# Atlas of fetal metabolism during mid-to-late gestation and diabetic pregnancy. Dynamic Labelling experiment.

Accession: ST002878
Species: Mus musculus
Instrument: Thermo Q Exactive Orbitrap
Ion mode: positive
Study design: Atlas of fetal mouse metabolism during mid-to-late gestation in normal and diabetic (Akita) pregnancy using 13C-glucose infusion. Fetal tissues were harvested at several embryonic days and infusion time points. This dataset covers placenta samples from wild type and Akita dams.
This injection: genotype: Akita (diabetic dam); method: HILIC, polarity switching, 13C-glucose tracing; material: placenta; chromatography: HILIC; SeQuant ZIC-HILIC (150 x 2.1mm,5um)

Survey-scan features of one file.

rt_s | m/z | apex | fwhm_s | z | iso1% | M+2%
551 | 145.0967 | 1.4e4 | 32 | - | - | -
551 | 265.0550 | 1.2e4 | 35 | - | - | -
551 | 278.0624 | 1.1e4 | 14 | - | - | -
551 | 289.0379 | 8.2e3 | 14 | - | - | -
551 | 451.9907 | 7.0e3 | 14 | - | - | -
551 | 424.9580 | 5.8e3 | 31 | - | - | -
555 | 283.0177 | 7.4e4 | 17 | 1 | 13 | -
555 | 175.0820 | 6.5e4 | 14 | - | - | -
555 | 98.9843 | 4.8e4 | 17 | - | - | -
555 | 127.0387 | 4.7e4 | 17 | - | - | -
555 | 225.0149 | 3.7e4 | 17 | - | - | -
555 | 304.9995 | 2.7e4 | 21 | - | - | -
555 | 207.0046 | 1.9e4 | 17 | - | - | -
555 | 333.0565 | 9.2e3 | 24 | - | - | -
555 | 280.2624 | 7.7e3 | 116 | - | - | -
555 | 594.8079 | 7.6e3 | 17 | - | - | -
555 | 326.9816 | 7.5e3 | 28 | - | - | -
555 | 421.1714 | 5.7e3 | 62 | - | - | -
558 | 529.9827 | 6.0e4 | 17 | 1 | 14 | -
558 | 277.1017 | 4.6e4 | 17 | - | - | -
558 | 295.1487 | 4.2e4 | 28 | 1 | 22 | -
558 | 681.0665 | 3.8e4 | 25 | - | - | -
558 | 681.2091 | 3.1e4 | 21 | - | - | -
558 | 520.2511 | 3.0e4 | 17 | 1 | 29 | -
558 | 297.1739 | 2.8e4 | 17 | - | - | -
558 | 681.3525 | 2.7e4 | 17 | - | - | -
558 | 596.0581 | 2.4e4 | 17 | - | - | -
558 | 680.9225 | 2.3e4 | 28 | - | - | -
558 | 794.4082 | 1.4e4 | 21 | 3 | 77 | -
558 | 596.3097 | 1.4e4 | 17 | - | - | -
558 | 301.1687 | 1.3e4 | 18 | - | - | -
558 | 953.0908 | 1.2e4 | 25 | - | - | -
558 | 112.1088 | 1.0e4 | 28 | - | - | -
558 | 172.0962 | 1.0e4 | 249 | - | - | -
558 | 794.2409 | 9.8e3 | 44 | 3 | 119 | -
558 | 526.2709 | 9.5e3 | 14 | - | - | -
558 | 189.1228 | 8.7e3 | 21 | - | - | -
558 | 953.2903 | 8.7e3 | 44 | - | - | -
558 | 953.4900 | 8.1e3 | 31 | - | - | -
558 | 143.1175 | 8.0e3 | 31 | - | - | -
558 | 681.6392 | 7.7e3 | 17 | - | - | -
558 | 287.0369 | 4.0e3 | 18 | - | - | -
562 | 551.9645 | 2.9e4 | 17 | - | - | -
562 | 331.1460 | 2.6e4 | 17 | - | - | -
562 | 596.1838 | 2.6e4 | 21 | - | - | -
562 | 595.9325 | 2.3e4 | 21 | 2 | 42 | -
562 | 226.9035 | 1.6e4 | 49 | - | - | -
562 | 273.1433 | 1.6e4 | 17 | - | - | -
562 | 340.1805 | 1.5e4 | 14 | - | - | -
562 | 592.9313 | 1.5e4 | 21 | - | - | -
562 | 681.4956 | 1.4e4 | 17 | - | - | -
562 | 312.1743 | 1.4e4 | 14 | - | - | -
562 | 680.7799 | 1.3e4 | 17 | - | - | -
562 | 448.9710 | 1.2e4 | 14 | - | - | -
562 | 573.9467 | 1.1e4 | 14 | - | - | -
562 | 314.1806 | 7.8e3 | 18 | - | - | -
562 | 266.8958 | 7.0e3 | 42 | - | - | -
562 | 112.0756 | 6.6e3 | 24 | - | - | -
562 | 953.6915 | 6.2e3 | 17 | - | - | -
562 | 202.0678 | 6.1e3 | 39 | - | - | -
562 | 84.0811 | 5.8e3 | 189 | - | - | -
562 | 340.8819 | 5.5e3 | 59 | - | - | -
565 | 186.9114 | 3.7e4 | 52 | - | - | -
565 | 290.1446 | 2.4e4 | 18 | - | - | -
565 | 262.1382 | 1.6e4 | 14 | - | - | -
565 | 593.0563 | 1.2e4 | 18 | - | - | -
565 | 242.9063 | 1.2e4 | 59 | - | - | -
565 | 952.8907 | 9.8e3 | 24 | - | - | -
565 | 593.1815 | 9.6e3 | 18 | - | - | -
565 | 592.8062 | 8.9e3 | 14 | - | - | -
565 | 679.0644 | 7.2e3 | 14 | - | - | -
565 | 594.5575 | 6.1e3 | 21 | - | - | -
565 | 166.9744 | 5.9e3 | 49 | - | - | -
565 | 204.9219 | 5.1e3 | 45 | - | - | -
565 | 242.8775 | 4.9e3 | 49 | - | - | -
565 | 266.9135 | 3.7e3 | 18 | - | - | -
569 | 684.2524 | 5.6e4 | 25 | 1 | 29 | -
569 | 667.2257 | 2.8e4 | 25 | 1 | 29 | -
569 | 192.0495 | 2.5e4 | 18 | - | - | -
569 | 677.6341 | 8.7e3 | 18 | - | - | -
569 | 202.8850 | 6.9e3 | 59 | - | - | -
569 | 677.3495 | 6.8e3 | 14 | - | - | -
569 | 677.4915 | 5.8e3 | 14 | - | - | -
569 | 264.8881 | 5.6e3 | 39 | - | - | -
569 | 790.8771 | 5.0e3 | 25 | - | - | -
569 | 342.1378 | 4.8e3 | 18 | - | - | -
569 | 948.2877 | 3.4e3 | 14 | - | - | -
572 | 709.7882 | 8.1e4 | 24 | - | - | -
572 | 193.0941 | 6.3e4 | 62 | 1 | 9 | -
572 | 621.3164 | 5.3e4 | 24 | - | - | -
572 | 621.4413 | 5.3e4 | 21 | - | - | -
572 | 828.0862 | 4.5e4 | 34 | 3 | 84 | -
572 | 621.5670 | 4.1e4 | 24 | - | - | -
572 | 993.7031 | 4.0e4 | 17 | - | - | -
572 | 744.0792 | 3.9e4 | 17 | - | - | -
572 | 621.1906 | 3.7e4 | 21 | 2 | 84 | -
572 | 827.9191 | 3.6e4 | 31 | 3 | 151 | -
572 | 993.5030 | 3.5e4 | 21 | 1 | 16 | -
572 | 709.6450 | 3.4e4 | 21 | 1 | 49 | -
572 | 993.3026 | 2.8e4 | 21 | 1 | 41 | -
572 | 710.5042 | 2.7e4 | 17 | - | - | -
572 | 209.0680 | 2.5e4 | 52 | - | - | -
572 | 993.9043 | 2.3e4 | 17 | - | - | -
572 | 220.9243 | 1.9e4 | 69 | - | - | -
572 | 994.1039 | 1.7e4 | 17 | - | - | -
572 | 621.0655 | 1.6e4 | 21 | - | - | -
572 | 827.7505 | 1.4e4 | 31 | 1 | 82 | -
572 | 649.2155 | 1.2e4 | 21 | - | - | -
572 | 621.8174 | 1.2e4 | 17 | - | - | -
572 | 993.1023 | 1.1e4 | 14 | - | - | -
572 | 274.9091 | 9.8e3 | 35 | - | - | -
572 | 705.1810 | 5.9e3 | 18 | - | - | -
572 | 809.1651 | 5.8e3 | 14 | - | - | -
572 | 163.0595 | 5.8e3 | 14 | - | - | -
572 | 335.1562 | 4.5e3 | 52 | - | - | -
572 | 246.9208 | 4.4e3 | 42 | - | - | -
572 | 296.0503 | 3.0e3 | 18 | - | - | -
576 | 710.3611 | 5.1e4 | 24 | - | - | -
576 | 276.1543 | 3.4e4 | 34 | - | - | -
576 | 304.1601 | 3.1e4 | 14 | - | - | -
576 | 146.1171 | 1.9e4 | 31 | - | - | -
576 | 156.9480 | 1.6e4 | 14 | - | - | -
576 | 250.8909 | 4.5e3 | 39 | - | - | -
579 | 230.9633 | 3.4e4 | 17 | - | - | -
579 | 252.9448 | 1.8e4 | 14 | - | - | -
579 | 196.9405 | 4.5e3 | 14 | - | - | -
583 | 260.1959 | 5.5e4 | 17 | - | - | -
583 | 140.9943 | 5.1e4 | 17 | - | - | -
583 | 208.9817 | 4.6e4 | 20 | - | - | -
583 | 221.1486 | 3.6e4 | 20 | - | - | -
583 | 98.9843 | 2.9e4 | 20 | - | - | -
583 | 404.0238 | 2.7e4 | 17 | - | - | -
583 | 190.0097 | 1.8e4 | 20 | - | - | -
583 | 112.1160 | 1.7e4 | 61 | - | - | -
583 | 143.0011 | 1.3e4 | 17 | - | - | -
583 | 161.1280 | 9.1e3 | 23 | - | - | -
586 | 148.0600 | 3.0e4 | 24 | - | - | -
586 | 308.0901 | 2.1e4 | 24 | - | - | -
586 | 327.0781 | 2.0e4 | 20 | - | - | -
586 | 122.0810 | 1.5e4 | 865 | - | - | -
586 | 790.7238 | 1.2e4 | 51 | - | - | -
586 | 612.0680 | 1.0e4 | 13 | - | - | -
586 | 144.9926 | 1.0e4 | 148 | - | - | -
586 | 790.5697 | 9.1e3 | 51 | - | - | -
586 | 139.1226 | 9.0e3 | 197 | - | - | -
586 | 147.0799 | 8.5e3 | 126 | - | - | -
586 | 213.1590 | 6.6e3 | 382 | - | - | -
586 | 283.1739 | 6.5e3 | 69 | - | - | -
586 | 124.0755 | 6.4e3 | 141 | - | - | -
586 | 113.1184 | 6.4e3 | 44 | - | - | -
586 | 149.1169 | 6.3e3 | 20 | - | - | -
586 | 870.3043 | 6.0e3 | 34 | - | - | -
586 | 225.1226 | 5.8e3 | 137 | - | - | -
586 | 187.1071 | 5.5e3 | 62 | - | - | -
586 | 185.1531 | 4.1e3 | 41 | - | - | -
590 | 755.0876 | 7.0e4 | 17 | - | - | -
590 | 711.1238 | 6.8e4 | 17 | - | - | -
590 | 733.1059 | 6.3e4 | 17 | - | - | -
590 | 163.1154 | 5.6e4 | 13 | - | - | -
590 | 258.1092 | 5.3e4 | 13 | - | - | -
590 | 679.1023 | 5.0e4 | 17 | 1 | 26 | -
590 | 70.5704 | 4.6e4 | 13 | - | - | -
590 | 590.0878 | 4.2e4 | 16 | - | - | -
590 | 204.1225 | 4.1e4 | 13 | - | - | -
590 | 348.0691 | 3.8e4 | 20 | - | - | -
590 | 777.0692 | 2.8e4 | 17 | - | - | -
590 | 892.2871 | 2.7e4 | 20 | - | - | -
590 | 262.0496 | 2.6e4 | 17 | - | - | -
590 | 190.1068 | 2.6e4 | 231 | - | - | -
590 | 126.0911 | 2.2e4 | 52 | - | - | -
590 | 667.0803 | 1.8e4 | 13 | - | - | -
590 | 154.0858 | 1.5e4 | 27 | - | - | -
590 | 384.2195 | 1.2e4 | 17 | - | - | -
590 | 466.0117 | 1.1e4 | 13 | - | - | -
590 | 228.1225 | 1.0e4 | 17 | - | - | -
590 | 423.1813 | 9.9e3 | 13 | - | - | -
590 | 112.0755 | 8.3e3 | 27 | - | - | -
590 | 197.1530 | 6.9e3 | 65 | - | - | -
590 | 536.1627 | 6.7e3 | 110 | - | - | -
590 | 226.1065 | 6.6e3 | 31 | - | - | -
590 | 206.0888 | 6.4e3 | 45 | - | - | -
590 | 401.2461 | 6.2e3 | 24 | - | - | -
590 | 790.9542 | 4.8e3 | 62 | - | - | -
590 | 156.1379 | 4.7e3 | 270 | - | - | -
593 | 212.0838 | 7.0e4 | 24 | - | - | -
593 | 212.1051 | 5.6e4 | 24 | - | - | -
593 | 212.1029 | 4.7e4 | 17 | - | - | -
593 | 213.0937 | 4.6e4 | 24 | - | - | -
593 | 190.0493 | 4.0e4 | 953 | 1 | 13 | -
593 | 277.1021 | 3.5e4 | 13 | - | - | -
593 | 338.3401 | 3.4e4 | 247 | 1 | 27 | -
593 | 313.0630 | 3.2e4 | 13 | - | - | -
593 | 194.1170 | 2.9e4 | 129 | - | - | -
593 | 315.0786 | 2.8e4 | 17 | - | - | -
593 | 159.1123 | 2.8e4 | 24 | - | - | -
593 | 142.0859 | 2.7e4 | 24 | - | - | -
593 | 279.0922 | 2.4e4 | 602 | - | - | -
593 | 259.0915 | 2.4e4 | 13 | - | - | -
593 | 484.2751 | 2.2e4 | 17 | - | - | -
593 | 846.3048 | 2.2e4 | 23 | - | - | -
593 | 228.1949 | 2.2e4 | 356 | - | - | -
593 | 212.1083 | 1.9e4 | 27 | - | - | -
593 | 134.0444 | 1.8e4 | 17 | - | - | -
593 | 669.0758 | 1.6e4 | 13 | - | - | -
593 | 829.2785 | 1.6e4 | 20 | - | - | -
593 | 701.0829 | 1.2e4 | 24 | - | - | -
593 | 222.1118 | 1.1e4 | 86 | - | - | -
593 | 799.0513 | 1.1e4 | 17 | - | - | -
593 | 290.2676 | 9.7e3 | 159 | - | - | -
593 | 433.3293 | 9.6e3 | 141 | - | - | -
593 | 155.0698 | 9.4e3 | 106 | - | - | -
593 | 153.1018 | 8.6e3 | 17 | - | - | -
593 | 420.3171 | 7.7e3 | 264 | - | - | -
593 | 220.1813 | 7.7e3 | 48 | - | - | -
593 | 160.9665 | 7.1e3 | 79 | - | - | -
593 | 157.0967 | 6.6e3 | 172 | - | - | -
593 | 258.2781 | 6.4e3 | 182 | - | - | -
593 | 220.1321 | 6.3e3 | 527 | - | - | -
593 | 234.1842 | 5.7e3 | 606 | - | - | -
593 | 101.0710 | 5.5e3 | 123 | - | - | -
593 | 723.0649 | 5.5e3 | 20 | - | - | -
593 | 173.1361 | 5.1e3 | 174 | - | - | -
593 | 169.1330 | 4.6e3 | 378 | - | - | -
593 | 310.3091 | 4.5e3 | 128 | - | - | -
593 | 125.0595 | 4.5e3 | 316 | - | - | -
593 | 242.1571 | 4.1e3 | 223 | - | - | -
596 | 142.9382 | 8.1e4 | 20 | - | - | -
596 | 556.1358 | 5.6e4 | 13 | 1 | 32 | -
596 | 400.1439 | 4.0e4 | 17 | - | - | -
596 | 278.5715 | 3.5e4 | 13 | - | - | -
596 | 262.8869 | 3.4e4 | 17 | - | - | -
596 | 204.9124 | 2.8e4 | 27 | - | - | -
596 | 284.8688 | 2.6e4 | 10 | - | - | -
596 | 562.1959 | 2.0e4 | 13 | - | - | -
596 | 851.2597 | 1.9e4 | 24 | 1 | 36 | -
596 | 180.8940 | 1.8e4 | 13 | - | - | -
596 | 245.0759 | 1.7e4 | 13 | - | - | -
596 | 790.6454 | 1.5e4 | 27 | - | - | -
596 | 856.5334 | 1.2e4 | 34 | - | - | -
596 | 354.0247 | 1.1e4 | 20 | - | - | -
596 | 284.8780 | 8.7e3 | 24 | - | - | -
596 | 270.8836 | 8.1e3 | 20 | - | - | -
596 | 277.0939 | 7.6e3 | 31 | - | - | -
599 | 355.0173 | 2.9e4 | 17 | - | - | -
599 | 220.8861 | 7.6e3 | 23 | - | - | -
603 | 130.1223 | 5.8e3 | 58 | - | - | -
603 | 246.9208 | 5.2e3 | 168 | - | - | -
603 | 114.1276 | 4.4e3 | 80 | - | - | -
606 | 164.9295 | 7.8e4 | 165 | - | - | -
606 | 146.1171 | 7.1e4 | 10 | - | - | -
606 | 142.9477 | 5.8e4 | 45 | - | - | -
606 | 137.0454 | 5.6e4 | 17 | - | - | -
606 | 158.1172 | 4.5e4 | 14 | - | - | -
606 | 230.0947 | 4.1e4 | 17 | - | - | -
606 | 203.0519 | 3.7e4 | 17 | - | - | -
606 | 119.0837 | 3.0e4 | 14 | - | - | -
606 | 226.9035 | 2.6e4 | 35 | - | - | -
606 | 160.9009 | 2.1e4 | 14 | - | - | -
606 | 202.0678 | 1.9e4 | 21 | - | - | -
606 | 156.0417 | 1.8e4 | 17 | - | - | -
606 | 140.0683 | 1.5e4 | 14 | - | - | -
606 | 242.9064 | 1.3e4 | 168 | - | - | -
606 | 227.1146 | 1.3e4 | 21 | - | - | -
606 | 124.9373 | 1.1e4 | 38 | - | - | -
606 | 166.0858 | 1.1e4 | 58 | - | - | -
606 | 131.0529 | 1.1e4 | 31 | - | - | -
606 | 354.0343 | 7.5e3 | 52 | - | - | -
606 | 170.0920 | 7.4e3 | 34 | - | - | -
606 | 146.9251 | 7.2e3 | 171 | - | - | -
606 | 159.0761 | 7.2e3 | 17 | - | - | -
606 | 242.8775 | 6.3e3 | 31 | - | - | -
606 | 264.8882 | 6.1e3 | 45 | - | - | -
606 | 421.1713 | 5.9e3 | 175 | - | - | -
606 | 97.0282 | 5.9e3 | 24 | - | - | -
606 | 120.9659 | 5.5e3 | 45 | - | - | -
606 | 332.8671 | 5.1e3 | 28 | - | - | -
606 | 186.0758 | 4.3e3 | 21 | - | - | -
606 | 304.8805 | 4.0e3 | 28 | - | - | -
606 | 125.0819 | 3.9e3 | 45 | - | - | -
606 | 232.0398 | 3.7e3 | 38 | - | - | -
606 | 317.9956 | 3.1e3 | 28 | - | - | -
610 | 147.0759 | 6.4e4 | 14 | - | - | -
610 | 186.9114 | 3.5e4 | 45 | - | - | -
610 | 112.1079 | 1.2e4 | 31 | - | - | -
610 | 266.8958 | 8.8e3 | 35 | - | - | -
610 | 202.8851 | 7.5e3 | 35 | - | - | -
610 | 207.9715 | 6.5e3 | 42 | - | - | -
610 | 168.9891 | 5.2e3 | 14 | - | - | -
610 | 180.1013 | 4.3e3 | 42 | - | - | -
610 | 346.8795 | 3.9e3 | 161 | - | - | -
610 | 157.1218 | 2.5e3 | 62 | - | - | -
613 | 338.0290 | 1.7e4 | 14 | - | - | -
613 | 388.1079 | 1.0e4 | 14 | - | - | -
613 | 775.2081 | 9.7e3 | 25 | - | - | -
613 | 113.1089 | 6.8e3 | 14 | - | - | -
613 | 284.8876 | 4.6e3 | 93 | - | - | -
613 | 204.9219 | 4.2e3 | 161 | - | - | -
613 | 306.8696 | 3.8e3 | 28 | - | - | -
617 | 627.1985 | 1.3e4 | 10 | - | - | -
617 | 119.0853 | 5.6e3 | 52 | - | - | -
617 | 73.0652 | 3.4e3 | 174 | - | - | -
617 | 314.1779 | 3.3e3 | 114 | - | - | -
617 | 354.2088 | 3.1e3 | 24 | - | - | -
617 | 235.0741 | 2.7e3 | 28 | - | - | -
617 | 165.0905 | 2.6e3 | 45 | - | - | -
617 | 265.9174 | 2.5e3 | 24 | - | - | -
620 | 650.0457 | 5.4e4 | 14 | 1 | 22 | 12
620 | 466.0119 | 3.8e4 | 17 | - | - | -
620 | 609.0920 | 3.3e4 | 14 | 1 | 33 | -
620 | 612.1023 | 3.0e4 | 14 | - | - | -
620 | 252.0477 | 2.4e4 | 121 | - | - | -
620 | 445.1630 | 2.4e4 | 21 | - | - | -
620 | 672.0274 | 2.2e4 | 14 | 1 | 33 | -
620 | 152.0560 | 2.2e4 | 17 | - | - | -
620 | 631.0743 | 1.4e4 | 14 | - | - | -
620 | 634.0845 | 1.2e4 | 14 | - | - | -
620 | 694.0086 | 1.1e4 | 14 | - | - | -
620 | 653.0557 | 9.4e3 | 14 | - | - | -
620 | 280.2623 | 3.8e3 | 38 | - | - | -
620 | 300.8836 | 3.2e3 | 14 | - | - | -
620 | 188.1278 | 3.0e3 | 147 | - | - | -
624 | 193.0941 | 6.6e4 | 76 | 1 | 10 | -
624 | 188.1150 | 4.5e4 | 14 | - | - | -
624 | 484.9737 | 3.2e4 | 17 | - | - | -
624 | 375.2223 | 2.6e4 | 14 | - | - | -
624 | 102.1279 | 2.3e4 | 35 | - | - | -
624 | 112.1161 | 1.5e4 | 194 | - | - | -
624 | 487.9933 | 1.4e4 | 14 | - | - | -
624 | 506.9563 | 1.1e4 | 14 | - | - | -
624 | 509.9756 | 5.3e3 | 14 | - | - | -
624 | 112.1176 | 4.9e3 | 165 | - | - | -
624 | 250.9990 | 3.0e3 | 59 | - | - | -
624 | 140.0697 | 2.6e3 | 28 | - | - | -
627 | 220.9244 | 1.7e4 | 181 | - | - | -
627 | 366.8720 | 4.4e3 | 31 | - | - | -
627 | 380.8725 | 4.3e3 | 31 | - | - | -
627 | 326.8798 | 3.5e3 | 31 | - | - | -
627 | 99.0442 | 3.4e3 | 157 | - | - | -
627 | 324.8977 | 3.4e3 | 31 | - | - | -
627 | 371.0225 | 2.8e3 | 28 | - | - | -
631 | 113.1090 | 6.6e3 | 120 | - | - | -
631 | 94.0653 | 3.9e3 | 224 | - | - | -
631 | 97.0286 | 3.3e3 | 17 | - | - | -
631 | 105.0699 | 2.6e3 | 38 | - | - | -
634 | 537.0966 | 3.0e4 | 14 | 2 | 39 | -
634 | 191.1134 | 6.0e3 | 21 | - | - | -
634 | 126.0546 | 5.1e3 | 38 | - | - | -
634 | 135.1165 | 4.1e3 | 171 | - | - | -
634 | 111.0917 | 3.8e3 | 124 | - | - | -
637 | 205.1291 | 6.9e4 | 17 | - | - | -
637 | 258.9791 | 5.1e4 | 17 | 1 | 22 | 23
637 | 280.9609 | 2.5e4 | 17 | - | - | -
637 | 154.9687 | 1.9e4 | 17 | - | - | -
637 | 252.9710 | 1.4e4 | 17 | - | - | -
637 | 112.1083 | 1.3e4 | 69 | - | - | -
637 | 306.0741 | 9.3e3 | 14 | - | - | -
637 | 356.9552 | 8.1e3 | 17 | - | - | -
637 | 274.9529 | 7.5e3 | 14 | - | - | -
637 | 320.9531 | 7.5e3 | 17 | - | - | -
637 | 378.9372 | 6.5e3 | 14 | - | - | -
637 | 243.0253 | 5.8e3 | 14 | - | - | -
637 | 129.1020 | 3.9e3 | 17 | - | - | -
637 | 140.0702 | 3.8e3 | 140 | - | - | -
637 | 198.1232 | 3.2e3 | 59 | - | - | -
637 | 143.0699 | 2.7e3 | 24 | - | - | -
641 | 109.0761 | 6.1e4 | 14 | - | - | -
641 | 483.9890 | 7.6e3 | 14 | - | - | -
641 | 234.0886 | 4.8e3 | 31 | - | - | -
641 | 168.1014 | 2.5e3 | 28 | - | - | -
648 | 341.0018 | 3.2e4 | 17 | - | - | -
648 | 328.0736 | 1.3e4 | 13 | - | - | -
648 | 306.0917 | 1.1e4 | 13 | - | - | -
648 | 369.0039 | 6.8e3 | 14 | - | - | -
648 | 127.0387 | 5.6e3 | 21 | - | - | -
648 | 138.0658 | 2.7e3 | 34 | - | - | -
651 | 362.9835 | 3.9e4 | 17 | 1 | 16 | -
651 | 384.9654 | 2.4e4 | 20 | - | - | -
651 | 326.0013 | 2.3e4 | 17 | - | - | -
651 | 329.0115 | 2.1e4 | 17 | - | - | -
651 | 406.9472 | 1.8e4 | 20 | - | - | -
651 | 186.1595 | 9.8e3 | 31 | - | - | -
651 | 365.9934 | 6.9e3 | 14 | - | - | -
651 | 790.6446 | 4.9e3 | 17 | - | - | -
651 | 390.9857 | 4.1e3 | 17 | - | - | -
651 | 428.9289 | 3.9e3 | 14 | - | - | -
651 | 401.2456 | 3.6e3 | 90 | - | - | -
651 | 151.0861 | 2.7e3 | 79 | - | - | -
651 | 97.0398 | 2.6e3 | 66 | - | - | -
651 | 177.1268 | 2.6e3 | 17 | - | - | -
654 | 266.9654 | 2.9e4 | 25 | - | - | -
654 | 280.2623 | 1.1e4 | 18 | - | - | -
654 | 617.1037 | 8.5e3 | 21 | - | - | -
654 | 288.9472 | 7.6e3 | 24 | - | - | -
654 | 310.9288 | 5.7e3 | 24 | - | - | -
654 | 284.2936 | 5.2e3 | 18 | - | - | -
654 | 168.9891 | 4.9e3 | 21 | - | - | -
654 | 324.8976 | 3.3e3 | 109 | - | - | -
654 | 103.0867 | 2.9e3 | 89 | - | - | -
654 | 120.0806 | 2.8e3 | 38 | - | - | -
658 | 405.1977 | 2.3e4 | 257 | - | - | -
